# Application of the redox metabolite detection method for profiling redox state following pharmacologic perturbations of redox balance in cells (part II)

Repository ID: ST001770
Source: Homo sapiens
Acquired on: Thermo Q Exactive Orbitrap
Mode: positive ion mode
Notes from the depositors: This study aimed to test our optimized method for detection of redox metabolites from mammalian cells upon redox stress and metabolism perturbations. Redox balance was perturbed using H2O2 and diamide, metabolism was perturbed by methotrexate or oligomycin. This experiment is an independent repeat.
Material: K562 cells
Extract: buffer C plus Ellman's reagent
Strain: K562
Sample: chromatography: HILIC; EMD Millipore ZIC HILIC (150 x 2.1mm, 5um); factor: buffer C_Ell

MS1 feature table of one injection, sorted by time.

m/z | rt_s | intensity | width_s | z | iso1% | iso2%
372.034 | 739 | 5.3e4 | 13 | - | - | -
709.933 | 741 | 1.0e6 | 54 | - | - | -
710.076 | 741 | 9.0e5 | 54 | - | - | -
621.192 | 741 | 5.6e5 | 39 | - | - | -
621.819 | 741 | 1.8e5 | 28 | - | - | -
606.084 | 741 | 1.1e5 | 15 | - | - | -
285.199 | 741 | 8.6e4 | 100 | - | - | -
705.938 | 741 | 8.0e4 | 11 | - | - | -
257.153 | 741 | 6.9e4 | 17 | - | - | -
112.050 | 741 | 5.5e4 | 13 | - | - | -
253.102 | 741 | 5.2e4 | 13 | - | - | -
621.317 | 744 | 6.1e5 | 41 | - | - | -
709.647 | 744 | 3.2e5 | 33 | - | - | -
710.506 | 744 | 2.6e5 | 33 | - | - | -
155.106 | 744 | 7.4e4 | 126 | - | - | -
152.128 | 744 | 5.6e4 | 81 | - | - | -
369.249 | 746 | 9.7e5 | 22 | - | - | -
505.960 | 746 | 8.2e5 | 24 | - | - | -
709.790 | 746 | 5.8e5 | 61 | - | - | -
621.693 | 746 | 3.4e5 | 37 | - | - | -
621.066 | 746 | 2.0e5 | 46 | - | - | -
507.962 | 746 | 1.3e5 | 20 | - | - | -
521.937 | 746 | 1.1e5 | 28 | - | - | -
546.987 | 746 | 7.0e4 | 17 | - | - | -
845.963 | 746 | 6.6e4 | 17 | - | - | -
151.112 | 746 | 6.4e4 | 113 | - | - | -
169.133 | 746 | 5.7e4 | 81 | - | - | -
160.042 | 746 | 5.5e4 | 22 | - | - | -
710.363 | 748 | 3.8e5 | 50 | - | - | -
185.128 | 748 | 3.5e5 | 17 | 2 | 14 | -
306.092 | 748 | 3.4e5 | 15 | 1 | 13 | -
505.974 | 748 | 2.6e5 | 30 | - | - | -
616.080 | 748 | 1.7e5 | 15 | - | - | -
603.937 | 748 | 1.6e5 | 24 | - | - | -
191.139 | 748 | 1.5e5 | 20 | - | - | -
617.063 | 748 | 1.1e5 | 15 | - | - | -
179.128 | 748 | 9.8e4 | 28 | - | - | -
495.075 | 748 | 8.9e4 | 17 | - | - | -
351.150 | 748 | 8.6e4 | 9 | - | - | -
371.013 | 748 | 7.4e4 | 35 | - | - | -
993.302 | 748 | 7.1e4 | 13 | - | - | -
522.987 | 748 | 6.9e4 | 17 | - | - | -
163.107 | 748 | 5.1e4 | 17 | - | - | -
155.079 | 750 | 2.3e5 | 22 | - | - | -
370.252 | 750 | 1.9e5 | 22 | - | - | -
328.074 | 750 | 9.6e4 | 15 | - | - | -
404.024 | 750 | 8.7e4 | 30 | - | - | -
527.956 | 750 | 8.5e4 | 28 | - | - | -
177.061 | 750 | 8.2e4 | 15 | - | - | -
617.822 | 750 | 6.9e4 | 9 | - | - | -
172.169 | 750 | 5.6e4 | 76 | - | - | -
170.092 | 750 | 5.3e4 | 74 | - | - | -
70.065 | 752 | 2.4e5 | 24 | - | - | -
344.184 | 752 | 2.3e5 | 13 | - | - | -
527.941 | 752 | 8.6e4 | 24 | - | - | -
619.914 | 752 | 5.0e4 | 15 | - | - | -
74.060 | 752 | 4.9e4 | 46 | - | - | -
357.249 | 754 | 4.3e5 | 26 | 1 | 21 | -
827.920 | 754 | 3.4e5 | 43 | - | - | -
827.754 | 754 | 1.3e5 | 46 | - | - | -
275.037 | 754 | 5.6e4 | 11 | - | - | -
116.075 | 754 | 5.0e4 | 11 | - | - | -
828.088 | 757 | 4.4e5 | 46 | - | - | -
353.002 | 757 | 1.1e5 | 33 | - | - | -
165.088 | 757 | 6.8e4 | 65 | - | - | -
424.101 | 759 | 1.0e6 | 13 | 1 | 14 | -
828.422 | 759 | 3.2e5 | 37 | - | - | -
828.756 | 759 | 1.0e5 | 48 | - | - | -
114.055 | 759 | 4.9e4 | 33 | - | - | -
446.083 | 761 | 1.2e5 | 13 | - | - | -
110.071 | 761 | 6.4e4 | 50 | - | - | -
230.990 | 761 | 5.6e4 | 15 | - | - | -
239.138 | 763 | 9.6e5 | 521 | - | - | -
828.255 | 763 | 3.8e5 | 48 | - | - | -
320.000 | 763 | 2.9e5 | 24 | - | - | -
384.966 | 763 | 1.8e5 | 46 | - | - | -
236.998 | 763 | 1.4e5 | 48 | - | - | -
176.961 | 763 | 9.4e4 | 26 | - | - | -
291.639 | 763 | 7.4e4 | 43 | - | - | -
164.067 | 763 | 5.1e4 | 11 | - | - | -
189.134 | 765 | 5.4e5 | 24 | - | - | -
206.055 | 765 | 3.1e5 | 24 | - | - | -
828.589 | 765 | 2.0e5 | 41 | - | - | -
278.974 | 765 | 2.0e5 | 22 | - | - | -
376.951 | 765 | 1.6e5 | 24 | - | - | -
477.968 | 765 | 1.3e5 | 20 | - | - | -
296.984 | 765 | 1.0e5 | 24 | - | - | -
157.080 | 765 | 1.0e5 | 72 | - | - | -
270.148 | 765 | 8.4e4 | 35 | - | - | -
220.925 | 765 | 6.7e4 | 20 | - | - | -
406.948 | 765 | 6.1e4 | 35 | - | - | -
440.267 | 765 | 6.1e4 | 13 | - | - | -
454.952 | 765 | 5.8e4 | 11 | - | - | -
144.102 | 767 | 5.9e5 | 22 | 1 | 8 | -
142.948 | 767 | 4.4e5 | 59 | - | - | -
442.958 | 767 | 2.4e5 | 15 | - | - | -
304.023 | 767 | 1.9e5 | 22 | - | - | -
406.145 | 767 | 8.1e4 | 13 | - | - | -
259.938 | 767 | 7.7e4 | 17 | - | - | -
436.941 | 767 | 7.2e4 | 15 | - | - | -
458.922 | 767 | 6.7e4 | 17 | - | - | -
284.991 | 767 | 6.2e4 | 17 | - | - | -
281.007 | 767 | 5.0e4 | 9 | - | - | -
181.990 | 770 | 2.0e5 | 17 | - | - | -
464.940 | 770 | 2.0e5 | 22 | - | - | -
243.157 | 770 | 1.9e5 | 22 | - | - | -
177.102 | 770 | 1.1e5 | 46 | - | - | -
499.950 | 770 | 1.1e5 | 22 | - | - | -
345.049 | 770 | 1.1e5 | 22 | - | - | -
183.110 | 770 | 9.9e4 | 15 | - | - | -
483.972 | 770 | 9.9e4 | 20 | - | - | -
316.187 | 770 | 7.1e4 | 30 | - | - | -
234.076 | 772 | 9.1e5 | 28 | 1 | 9 | -
130.086 | 772 | 3.8e5 | 17 | - | - | -
322.033 | 772 | 7.1e4 | 26 | - | - | -
160.075 | 774 | 4.9e5 | 43 | 1 | 15 | -
175.144 | 774 | 1.7e5 | 20 | - | - | -
262.906 | 774 | 1.4e5 | 59 | - | - | -
232.042 | 774 | 8.6e4 | 26 | - | - | -
360.973 | 774 | 7.9e4 | 26 | - | - | -
398.933 | 774 | 7.4e4 | 22 | - | - | -
392.129 | 774 | 7.4e4 | 13 | - | - | -
372.215 | 774 | 6.3e4 | 11 | - | - | -
203.052 | 774 | 5.1e4 | 17 | - | - | -
933.830 | 776 | 2.5e5 | 28 | - | - | -
988.821 | 776 | 2.3e5 | 15 | - | - | -
988.760 | 776 | 2.1e5 | 20 | - | - | -
988.525 | 776 | 1.7e5 | 24 | - | - | -
933.552 | 776 | 1.7e5 | 13 | 3 | 132 | -
363.923 | 776 | 1.5e5 | 26 | - | - | -
933.608 | 776 | 1.5e5 | 26 | 2 | 73 | -
988.702 | 776 | 1.4e5 | 20 | - | - | -
250.050 | 776 | 8.4e4 | 72 | - | - | -
382.955 | 776 | 5.3e4 | 24 | - | - | -
198.127 | 776 | 4.9e4 | 54 | - | - | -
933.719 | 778 | 2.0e5 | 17 | - | - | -
988.466 | 778 | 1.5e5 | 13 | - | - | -
261.120 | 778 | 9.1e4 | 37 | - | - | -
476.078 | 778 | 8.9e4 | 15 | - | - | -
988.938 | 778 | 8.0e4 | 11 | - | - | -
358.233 | 778 | 4.9e4 | 35 | - | - | -
603.023 | 780 | 8.2e5 | 15 | 1 | 16 | -
422.035 | 780 | 4.4e5 | 15 | - | - | -
625.004 | 780 | 3.9e5 | 15 | 1 | 12 | -
988.583 | 780 | 2.9e5 | 17 | - | - | -
933.998 | 780 | 1.4e5 | 15 | - | - | -
988.406 | 780 | 9.6e4 | 24 | - | - | -
319.160 | 780 | 6.1e4 | 22 | - | - | -
219.195 | 780 | 5.1e4 | 15 | - | - | -
618.989 | 780 | 5.1e4 | 11 | - | - | -
581.040 | 783 | 2.4e5 | 15 | - | - | -
884.628 | 783 | 2.1e5 | 15 | - | - | -
150.112 | 783 | 7.4e4 | 83 | - | - | -
448.362 | 783 | 6.1e4 | 39 | - | - | -
431.383 | 783 | 5.8e4 | 9 | - | - | -
646.986 | 783 | 5.3e4 | 13 | - | - | -
90.091 | 783 | 5.1e4 | 9 | - | - | -
933.664 | 785 | 2.2e5 | 11 | - | - | -
933.500 | 785 | 1.1e5 | 11 | - | - | -
192.050 | 785 | 5.1e4 | 35 | - | - | -
220.117 | 785 | 5.0e4 | 22 | - | - | -
97.028 | 785 | 4.9e4 | 11 | - | - | -
203.150 | 787 | 7.1e4 | 20 | - | - | -
169.122 | 787 | 5.9e4 | 46 | - | - | -
265.179 | 787 | 4.9e4 | 26 | - | - | -
225.196 | 787 | 4.9e4 | 33 | - | - | -
545.965 | 789 | 1.5e5 | 31 | - | - | -
643.942 | 789 | 7.3e4 | 22 | - | - | -
523.997 | 791 | 9.0e5 | 22 | 1 | 10 | -
477.062 | 791 | 7.4e5 | 13 | 1 | 13 | -
933.776 | 791 | 3.1e5 | 31 | - | - | -
563.976 | 791 | 1.8e5 | 26 | 1 | 29 | -
988.820 | 791 | 7.8e4 | 13 | - | - | -
561.943 | 791 | 7.1e4 | 20 | - | - | -
139.018 | 791 | 5.8e4 | 31 | - | - | -
499.045 | 794 | 2.6e5 | 15 | - | - | -
325.160 | 794 | 1.7e5 | 20 | - | - | -
487.213 | 794 | 1.3e5 | 18 | - | - | -
205.086 | 794 | 9.8e4 | 170 | - | - | -
545.981 | 794 | 9.3e4 | 20 | - | - | -
660.054 | 794 | 9.1e4 | 15 | - | - | -
218.984 | 794 | 6.7e4 | 31 | - | - | -
586.993 | 794 | 6.3e4 | 15 | - | - | -
152.056 | 794 | 5.9e4 | 24 | - | - | -
217.950 | 794 | 5.5e4 | 15 | - | - | -
567.962 | 794 | 5.1e4 | 11 | - | - | -
988.643 | 796 | 1.9e5 | 39 | - | - | -
857.468 | 796 | 1.1e5 | 15 | - | - | -
933.942 | 796 | 7.6e4 | 9 | - | - | -
203.006 | 796 | 7.1e4 | 59 | - | - | -
428.274 | 796 | 7.0e4 | 61 | - | - | -
285.199 | 796 | 6.1e4 | 37 | - | - | -
177.957 | 796 | 5.1e4 | 22 | - | - | -
612.835 | 798 | 1.4e5 | 9 | - | - | -
172.133 | 798 | 5.4e4 | 33 | - | - | -
198.127 | 798 | 4.9e4 | 18 | - | - | -
659.823 | 800 | 3.2e5 | 35 | - | - | -
659.978 | 800 | 2.5e5 | 28 | - | - | -
186.912 | 800 | 5.9e4 | 15 | - | - | -
177.091 | 800 | 4.9e4 | 24 | - | - | -
715.058 | 802 | 2.1e5 | 17 | - | - | -
779.608 | 805 | 3.9e5 | 39 | - | - | -
612.765 | 805 | 1.5e5 | 13 | - | - | -
257.153 | 805 | 5.9e4 | 31 | - | - | -
198.112 | 805 | 5.8e4 | 11 | - | - | -
714.558 | 807 | 6.2e5 | 44 | - | - | -
714.474 | 807 | 4.1e5 | 44 | - | - | -
659.900 | 807 | 2.4e5 | 24 | - | - | -
715.143 | 807 | 1.8e5 | 28 | - | - | -
139.075 | 807 | 7.2e4 | 24 | - | - | -
139.076 | 807 | 6.6e4 | 37 | - | - | -
670.101 | 807 | 5.3e4 | 15 | - | - | -
278.202 | 807 | 5.2e4 | 17 | - | - | -
714.641 | 809 | 8.1e5 | 37 | - | - | -
714.391 | 809 | 2.2e5 | 15 | - | - | -
659.669 | 809 | 2.1e5 | 31 | - | - | -
137.076 | 809 | 1.5e5 | 26 | - | - | -
621.066 | 809 | 1.2e5 | 33 | - | - | -
659.514 | 809 | 9.0e4 | 9 | - | - | -
283.036 | 809 | 8.7e4 | 20 | - | - | -
137.064 | 809 | 7.2e4 | 26 | - | - | -
267.058 | 809 | 7.0e4 | 28 | - | - | -
289.040 | 809 | 6.5e4 | 9 | - | - | -
120.055 | 809 | 6.4e4 | 139 | - | - | -
355.154 | 811 | 1.0e6 | 65 | - | - | -
714.725 | 811 | 7.5e5 | 39 | - | - | -
191.076 | 811 | 6.2e5 | 24 | - | - | -
714.808 | 811 | 5.8e5 | 35 | - | - | -
779.699 | 811 | 3.9e5 | 22 | - | - | -
779.517 | 811 | 3.8e5 | 31 | - | - | -
659.592 | 811 | 3.1e5 | 13 | - | - | -
289.053 | 811 | 2.7e5 | 22 | - | - | -
612.694 | 811 | 2.1e5 | 7 | - | - | -
147.106 | 811 | 2.0e5 | 13 | - | - | -
612.621 | 811 | 2.0e5 | 11 | - | - | -
138.068 | 811 | 1.9e5 | 31 | - | - | -
857.268 | 811 | 1.8e5 | 15 | - | - | -
189.134 | 811 | 1.7e5 | 20 | - | - | -
612.908 | 811 | 1.6e5 | 9 | - | - | -
857.368 | 811 | 1.4e5 | 15 | - | - | -
311.035 | 811 | 1.4e5 | 22 | - | - | -
226.086 | 811 | 1.4e5 | 24 | - | - | -
857.568 | 811 | 1.4e5 | 15 | - | - | -
231.069 | 811 | 1.3e5 | 31 | - | - | -
147.162 | 811 | 9.7e4 | 20 | - | - | -
952.629 | 811 | 8.2e4 | 11 | - | - | -
331.164 | 811 | 8.1e4 | 11 | - | - | -
612.980 | 811 | 7.8e4 | 9 | - | - | -
429.140 | 811 | 7.7e4 | 11 | - | - | -
146.159 | 811 | 6.7e4 | 11 | - | - | -
151.112 | 811 | 5.9e4 | 41 | - | - | -
413.163 | 811 | 5.5e4 | 15 | - | - | -
84.081 | 813 | 7.7e5 | 17 | 1 | 8 | -
659.746 | 813 | 3.0e5 | 35 | - | - | -
779.790 | 813 | 2.5e5 | 13 | - | - | -
660.054 | 813 | 2.1e5 | 22 | - | - | -
828.088 | 813 | 1.8e5 | 24 | - | - | -
399.144 | 813 | 1.5e5 | 44 | - | - | -
119.089 | 813 | 1.5e5 | 241 | - | - | -
933.832 | 813 | 1.5e5 | 7 | - | - | -
933.719 | 813 | 1.4e5 | 11 | - | - | -
359.163 | 813 | 1.2e5 | 13 | - | - | -
255.097 | 813 | 1.1e5 | 31 | - | - | -
128.070 | 813 | 1.0e5 | 33 | - | - | -
225.052 | 813 | 1.0e5 | 26 | - | - | -
409.011 | 813 | 7.0e4 | 13 | - | - | -
137.113 | 813 | 7.0e4 | 9 | - | - | -
220.133 | 813 | 6.9e4 | 46 | - | - | -
219.189 | 813 | 6.8e4 | 37 | - | - | -
509.090 | 813 | 6.6e4 | 22 | - | - | -
254.149 | 813 | 6.0e4 | 11 | - | - | -
129.102 | 815 | 7.1e5 | 17 | - | - | -
137.076 | 815 | 2.3e5 | 15 | - | - | -
715.059 | 815 | 1.9e5 | 37 | - | - | -
293.217 | 815 | 1.9e5 | 13 | - | - | -
714.305 | 815 | 1.2e5 | 13 | - | - | -
209.074 | 815 | 1.0e5 | 26 | - | - | -
235.169 | 815 | 9.9e4 | 224 | - | - | -
387.029 | 815 | 9.8e4 | 22 | - | - | -
315.187 | 815 | 8.5e4 | 15 | - | - | -
157.080 | 815 | 8.0e4 | 20 | - | - | -
137.078 | 815 | 7.6e4 | 13 | - | - | -
487.108 | 815 | 6.7e4 | 13 | - | - | -
238.179 | 815 | 6.6e4 | 78 | - | - | -
149.059 | 815 | 5.8e4 | 55 | - | - | -
439.086 | 815 | 5.4e4 | 13 | - | - | -
432.255 | 815 | 5.4e4 | 11 | - | - | -
110.071 | 815 | 5.3e4 | 15 | - | - | -
714.892 | 818 | 5.7e5 | 37 | - | - | -
468.181 | 818 | 5.6e5 | 11 | 1 | 17 | -
218.186 | 818 | 5.5e5 | 59 | - | - | -
714.975 | 818 | 5.2e5 | 24 | - | - | -
137.103 | 818 | 5.0e5 | 20 | - | - | -
148.110 | 818 | 2.2e5 | 17 | - | - | -
779.881 | 818 | 1.8e5 | 9 | - | - | -
147.119 | 818 | 1.7e5 | 13 | - | - | -
779.972 | 818 | 1.4e5 | 15 | - | - | -
779.335 | 818 | 1.2e5 | 26 | - | - | -
857.666 | 818 | 8.8e4 | 9 | - | - | -
166.107 | 818 | 6.9e4 | 17 | - | - | -
366.214 | 818 | 6.5e4 | 11 | - | - | -
213.094 | 818 | 6.4e4 | 26 | - | - | -
304.065 | 820 | 7.3e5 | 13 | 1 | 9 | -
367.134 | 820 | 5.6e5 | 13 | 1 | 15 | -
366.040 | 820 | 4.1e5 | 15 | 1 | 15 | -
665.127 | 820 | 2.2e5 | 9 | - | - | -
286.055 | 820 | 1.8e5 | 13 | - | - | -
276.071 | 820 | 1.7e5 | 13 | - | - | -
464.017 | 820 | 1.6e5 | 15 | - | - | -
687.108 | 820 | 1.6e5 | 11 | - | - | -
360.032 | 820 | 1.4e5 | 11 | - | - | -
388.022 | 820 | 1.2e5 | 13 | - | - | -
210.108 | 820 | 1.2e5 | 24 | - | - | -
258.060 | 820 | 8.8e4 | 13 | - | - | -
163.075 | 820 | 8.1e4 | 181 | - | - | -
512.145 | 820 | 8.0e4 | 11 | - | - | -
506.128 | 820 | 7.4e4 | 9 | - | - | -
212.055 | 820 | 6.9e4 | 11 | - | - | -
154.086 | 820 | 6.6e4 | 15 | - | - | -
265.111 | 820 | 6.5e4 | 20 | - | - | -
172.133 | 820 | 6.5e4 | 22 | - | - | -
385.072 | 820 | 5.7e4 | 9 | - | - | -
448.362 | 820 | 5.3e4 | 20 | - | - | -
194.044 | 822 | 8.3e4 | 13 | - | - | -
506.943 | 822 | 5.3e4 | 20 | - | - | -
130.050 | 824 | 6.4e5 | 247 | - | - | -
659.591 | 824 | 1.2e5 | 9 | - | - | -
233.124 | 824 | 8.6e4 | 13 | - | - | -
857.466 | 824 | 6.8e4 | 9 | - | - | -
90.091 | 824 | 6.3e4 | 11 | - | - | -
174.123 | 824 | 6.1e4 | 11 | - | - | -
120.055 | 824 | 5.9e4 | 15 | - | - | -
292.981 | 824 | 5.4e4 | 20 | - | - | -
206.055 | 824 | 5.1e4 | 11 | - | - | -
464.372 | 824 | 5.0e4 | 13 | - | - | -
128.107 | 824 | 4.9e4 | 11 | - | - | -
132.065 | 826 | 6.7e4 | 17 | - | - | -
171.100 | 826 | 5.7e4 | 20 | - | - | -
262.906 | 829 | 8.5e4 | 13 | - | - | -
139.111 | 829 | 5.2e4 | 22 | - | - | -
164.930 | 831 | 1.6e5 | 15 | - | - | -
127.061 | 831 | 8.7e4 | 57 | - | - | -
217.950 | 831 | 6.0e4 | 13 | - | - | -
151.111 | 831 | 5.7e4 | 15 | - | - | -
128.953 | 833 | 2.1e5 | 17 | - | - | -
250.188 | 833 | 7.0e4 | 9 | - | - | -
177.957 | 833 | 5.8e4 | 22 | - | - | -
612.550 | 835 | 1.1e5 | 7 | - | - | -
339.040 | 835 | 8.8e4 | 11 | - | - | -
265.179 | 835 | 8.0e4 | 15 | - | - | -
143.039 | 835 | 7.9e4 | 72 | - | - | -
150.112 | 835 | 6.9e4 | 26 | - | - | -
220.133 | 835 | 6.7e4 | 20 | - | - | -
146.159 | 835 | 6.3e4 | 22 | - | - | -
536.007 | 835 | 6.3e4 | 11 | - | - | -
89.107 | 835 | 5.3e4 | 17 | - | - | -
317.059 | 837 | 3.3e5 | 11 | - | - | -
714.390 | 837 | 1.3e5 | 15 | - | - | -
241.064 | 837 | 8.5e4 | 9 | - | - | -
172.152 | 837 | 8.2e4 | 17 | - | - | -
317.046 | 837 | 6.4e4 | 9 | - | - | -
237.080 | 837 | 6.3e4 | 9 | - | - | -
70.065 | 839 | 5.4e5 | 11 | - | - | -
175.105 | 839 | 1.6e5 | 9 | - | - | -
175.100 | 839 | 1.2e5 | 9 | - | - | -
252.997 | 839 | 1.0e5 | 155 | - | - | -
172.169 | 839 | 5.9e4 | 24 | - | - | -
128.107 | 839 | 4.9e4 | 9 | - | - | -
175.107 | 842 | 6.7e5 | 19 | - | - | -
304.247 | 842 | 1.0e5 | 179 | - | - | -
714.974 | 844 | 3.5e5 | 13 | - | - | -
469.189 | 844 | 2.1e5 | 33 | - | - | -
817.409 | 844 | 2.1e5 | 22 | - | - | -
251.185 | 844 | 6.8e4 | 9 | - | - | -
372.215 | 846 | 5.8e5 | 24 | - | - | -
710.075 | 846 | 4.9e5 | 11 | - | - | -
621.317 | 846 | 4.4e5 | 26 | - | - | -
292.197 | 846 | 3.6e5 | 22 | - | - | -
561.287 | 846 | 3.0e5 | 22 | - | - | -
621.191 | 846 | 2.5e5 | 15 | - | - | -
368.195 | 846 | 1.9e5 | 22 | - | - | -
735.399 | 846 | 1.7e5 | 13 | - | - | -
356.157 | 846 | 1.7e5 | 22 | - | - | -
250.999 | 846 | 1.7e5 | 532 | - | - | -
72.081 | 846 | 1.6e5 | 22 | - | - | -
174.803 | 846 | 1.5e5 | 28 | - | - | -
175.150 | 846 | 1.5e5 | 9 | - | - | -
215.222 | 846 | 1.4e5 | 46 | - | - | -
195.101 | 846 | 1.2e5 | 198 | - | - | -
721.409 | 846 | 1.1e5 | 9 | - | - | -
219.108 | 848 | 7.9e5 | 19 | - | - | -
175.056 | 848 | 5.9e5 | 17 | - | - | -
179.090 | 848 | 3.1e5 | 41 | - | - | -
779.609 | 848 | 3.0e5 | 13 | - | - | -
175.097 | 848 | 2.3e5 | 13 | - | - | -
279.101 | 848 | 2.3e5 | 528 | - | - | -
175.143 | 848 | 1.7e5 | 15 | - | - | -
795.427 | 848 | 1.5e5 | 17 | - | - | -
87.079 | 848 | 1.1e5 | 17 | - | - | -
328.010 | 848 | 1.0e5 | 11 | - | - | -
